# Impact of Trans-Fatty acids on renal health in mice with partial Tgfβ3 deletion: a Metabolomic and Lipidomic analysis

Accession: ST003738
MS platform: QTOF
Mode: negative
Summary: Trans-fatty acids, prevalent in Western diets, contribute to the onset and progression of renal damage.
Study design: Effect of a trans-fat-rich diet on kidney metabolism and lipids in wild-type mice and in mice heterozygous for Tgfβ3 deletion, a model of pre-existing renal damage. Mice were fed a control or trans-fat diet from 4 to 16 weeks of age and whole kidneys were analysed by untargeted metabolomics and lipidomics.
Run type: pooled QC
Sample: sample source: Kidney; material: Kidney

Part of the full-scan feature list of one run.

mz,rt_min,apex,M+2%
402.976,8.90,1.3e3,-
886.578,8.90,9.8e2,-
521.992,8.92,2.7e3,-
301.932,8.92,1.7e3,-
956.984,8.93,2.2e3,-
237.020,8.93,1.2e3,-
283.008,8.95,1.1e3,-
225.917,8.97,1.7e3,-
957.490,8.98,2.1e3,-
217.861,9.00,2.3e3,-
816.538,9.02,1.5e3,-
814.099,9.03,1.0e3,-
860.563,9.07,1.1e3,-
818.551,9.10,1.5e3,-
868.571,9.10,1.2e3,-
465.921,9.10,1.1e3,-
376.951,9.15,1.4e3,-
289.908,9.15,1.0e3,-
459.005,9.18,3.4e3,-
820.065,9.18,9.9e2,-
330.954,9.20,1.9e3,-
164.930,9.20,1.4e3,-
449.971,9.23,1.9e3,58
754.502,9.30,1.4e3,-
948.990,9.32,3.2e3,-
971.994,9.32,1.0e3,-
818.068,9.33,1.0e3,-
142.993,9.33,1.0e3,-
150.963,9.38,1.2e3,-
93.909,9.40,3.6e3,-
514.276,9.40,1.5e3,-
950.946,9.40,1.2e3,-
158.979,9.42,3.7e3,-
235.926,9.42,3.0e3,-
307.856,9.42,3.0e3,-
122.931,9.42,1.4e3,-
528.238,9.42,1.2e3,-
61.989,9.42,1.2e3,-
917.626,9.42,1.2e3,-
945.943,9.42,1.1e3,-
